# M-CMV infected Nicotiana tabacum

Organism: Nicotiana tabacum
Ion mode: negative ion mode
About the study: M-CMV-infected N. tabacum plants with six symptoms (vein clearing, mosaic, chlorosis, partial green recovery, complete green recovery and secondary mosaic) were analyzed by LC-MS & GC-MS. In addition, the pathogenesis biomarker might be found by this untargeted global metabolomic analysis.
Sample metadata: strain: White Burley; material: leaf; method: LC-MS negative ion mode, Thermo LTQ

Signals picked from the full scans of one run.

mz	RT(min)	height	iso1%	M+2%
583.5	0.80	6.3e2	-	-
250.0	0.80	3.8e3	-	-
299.9	0.80	1.6e3	-	-
294.9	0.80	1.5e3	-	-
412.6	0.80	1.3e3	-	-
408.2	0.80	1.3e3	-	-
428.1	0.80	1.1e3	-	-
515.1	0.80	9.3e2	-	-
465.8	0.80	9.0e2	-	-
444.1	0.80	7.6e2	-	-
204.1	0.81	3.5e3	-	-
386.2	0.81	1.3e3	-	-
393.7	0.81	9.9e2	-	-
384.3	0.81	7.7e2	-	-
491.7	0.81	6.8e2	-	-
200.4	0.82	2.6e3	-	-
477.0	0.82	1.2e3	-	-
478.0	0.82	8.8e2	-	-
430.3	0.82	7.1e2	-	-
440.9	0.83	5.4e3	-	-
113.0	0.83	4.3e3	-	-
404.1	0.83	4.2e3	-	-
478.6	0.83	2.1e3	43	-
360.7	0.83	2.1e3	-	-
394.6	0.83	1.5e3	-	-
683.2	0.83	1.4e3	61	-
460.9	0.83	9.9e2	-	-
358.7	0.83	9.8e2	-	-
310.0	0.83	8.4e2	-	-
594.9	0.83	7.1e2	-	-
507.5	0.83	6.6e2	-	-
488.5	0.83	6.6e2	-	-
521.0	0.83	6.5e2	-	-
296.5	0.84	2.7e3	-	-
300.3	0.84	1.5e3	-	-
387.2	0.84	1.3e3	-	-
462.4	0.84	1.0e3	-	-
401.1	0.84	9.0e2	-	-
500.3	0.84	8.0e2	-	-
517.1	0.84	7.9e2	51	-
527.8	0.84	7.4e2	-	-
546.5	0.84	6.5e2	-	-
130.1	0.84	3.4e3	-	-
234.0	0.84	2.0e3	-	-
244.2	0.84	1.5e3	-	-
421.9	0.84	1.1e3	-	-
251.9	0.84	1.1e3	-	-
390.0	0.84	7.9e2	-	-
498.3	0.84	7.0e2	-	-
291.9	0.86	8.9e2	-	-
434.7	0.86	7.1e2	-	-
480.2	0.87	7.0e2	-	-
665.4	0.88	1.2e3	-	-
282.5	0.88	1.1e3	-	-
174.1	0.88	4.5e3	-	-
309.2	0.89	1.4e3	-	-
388.1	0.90	3.4e3	-	-
303.2	0.90	3.2e3	-	-
417.3	0.90	1.2e3	-	-
403.0	0.90	8.4e2	-	-
312.9	0.90	7.6e2	-	-
264.8	0.92	2.7e3	-	-
266.3	0.93	6.9e2	-	-
264.1	0.93	6.6e2	-	-
215.0	0.93	4.4e3	20	-
503.2	0.93	1.0e3	-	-
296.9	0.94	2.1e3	-	-
234.1	0.94	1.5e3	-	-
550.2	0.94	1.2e3	-	-
281.4	0.94	7.1e2	-	-
336.3	0.94	6.8e2	-	-
351.1	0.95	7.8e2	-	-
377.0	0.95	6.3e2	-	-
310.4	0.97	1.7e3	35	-
296.1	0.97	1.4e3	-	-
536.2	0.98	2.1e3	24	20
236.1	1.00	1.5e3	-	-
251.0	1.01	1.1e3	-	-
327.1	1.02	2.7e3	22	-
266.7	1.02	1.7e3	-	-
277.1	1.02	8.1e2	-	-
250.1	1.02	6.9e2	-	-
694.7	1.02	6.6e2	-	-
243.1	1.03	2.1e3	-	-
296.6	1.03	1.4e3	-	-
323.0	1.03	6.9e2	-	-
305.0	1.04	2.1e3	-	-
370.9	1.04	1.3e3	-	-
320.2	1.04	1.3e3	30	-
342.1	1.04	1.2e3	-	-
271.0	1.05	3.8e3	-	-
293.1	1.05	7.4e2	-	-
312.1	1.06	2.4e3	-	-
756.2	1.06	1.1e3	27	-
445.1	1.06	8.6e2	-	-
295.2	1.06	7.1e2	-	-
303.0	1.07	2.9e3	-	-
402.1	1.07	2.5e3	-	-
401.2	1.07	1.9e3	-	-
268.1	1.07	1.8e3	-	-
551.2	1.07	1.8e3	37	-
325.0	1.07	7.6e2	-	-
419.2	1.07	7.3e2	-	-
553.3	1.07	7.2e2	-	-
359.1	1.07	3.9e3	22	24
493.2	1.07	3.8e3	21	-
402.8	1.07	3.6e3	30	-
345.1	1.07	2.7e3	24	-
417.2	1.07	2.4e3	31	-
477.3	1.07	2.0e3	31	-
459.2	1.07	1.5e3	-	-
234.9	1.07	1.5e3	-	-
701.2	1.07	1.1e3	-	-
567.2	1.07	1.1e3	26	-
685.3	1.07	9.9e2	25	-
331.0	1.07	7.7e2	-	-
338.3	1.07	7.6e2	-	-
358.2	1.07	7.1e2	-	-
369.1	1.07	7.0e2	-	-
479.4	1.07	6.8e2	-	-
593.2	1.07	6.6e2	54	-
595.1	1.07	6.2e2	-	-
326.5	1.08	1.7e3	-	-
206.0	1.08	1.7e3	-	-
249.1	1.08	1.7e3	-	-
208.3	1.08	1.6e3	-	-
308.1	1.08	1.0e3	-	-
196.2	1.08	9.2e2	-	-
202.1	1.09	2.1e3	-	-
245.0	1.09	1.7e3	-	-
405.2	1.09	8.6e2	30	-
373.2	1.11	3.3e3	20	12
296.3	1.11	1.0e3	-	-
373.0	1.11	3.7e3	18	11
278.9	1.12	4.9e3	-	-
433.1	1.13	6.8e2	-	-
217.0	1.14	3.1e3	-	-
503.2	1.14	1.4e3	27	-
259.0	1.15	7.9e2	-	-
267.1	1.16	3.4e3	-	-
82.2	1.16	8.1e2	-	-
325.1	1.16	7.8e2	-	-
162.0	1.17	5.8e3	-	-
246.3	1.17	3.3e3	-	-
188.1	1.17	2.2e3	-	-
269.1	1.17	1.9e3	-	-
261.0	1.17	1.6e3	24	-
216.1	1.17	1.6e3	-	-
358.1	1.17	1.5e3	-	-
405.1	1.17	1.3e3	-	-
295.0	1.17	1.1e3	-	-
278.1	1.17	8.2e2	-	-
317.1	1.17	8.0e2	-	-
359.2	1.17	6.4e2	-	-
309.2	1.18	5.7e3	30	-
281.0	1.18	3.7e3	-	-
317.7	1.18	3.1e3	-	-
203.1	1.18	2.9e3	24	-
437.0	1.18	2.8e3	15	16
279.9	1.18	2.5e3	-	-
172.1	1.18	2.5e3	-	-
302.1	1.18	1.8e3	-	-
465.7	1.18	1.8e3	-	-
303.1	1.18	9.7e2	-	-
277.4	1.18	6.9e2	-	-
240.0	1.18	6.3e2	-	-
274.0	1.18	6.3e2	-	-
237.8	1.19	9.1e2	-	-
387.2	1.19	6.6e2	-	-
225.9	1.20	3.9e3	-	-
230.0	1.20	2.3e3	-	-
451.2	1.20	7.1e2	-	-
182.0	1.21	2.3e3	-	-
365.1	1.21	1.6e3	17	-
327.1	1.22	9.5e2	29	-
260.5	1.22	7.1e2	-	-
470.3	1.22	6.5e2	-	-
311.6	1.23	8.1e2	-	-
322.9	1.23	6.2e2	-	-
236.1	1.24	1.1e3	-	-
320.1	1.24	7.8e2	-	-
396.9	1.24	7.9e2	-	-
252.2	1.24	7.1e2	-	-
342.0	1.24	6.4e2	-	-
250.2	1.25	1.1e3	-	-
503.1	1.26	2.1e3	-	-
380.3	1.26	1.5e3	35	-
396.6	1.26	1.1e3	-	-
282.1	1.26	9.8e2	-	-
140.1	1.26	8.2e2	-	-
373.1	1.26	7.8e2	-	-
383.1	1.27	6.7e2	-	-
216.3	1.28	8.4e2	-	-
297.2	1.29	2.9e3	22	-
459.0	1.29	2.1e3	35	-
173.1	1.29	3.6e3	-	-
216.9	1.29	2.4e3	-	-
208.1	1.30	5.7e3	-	-
264.1	1.30	1.0e3	-	-
296.1	1.30	8.2e2	-	-
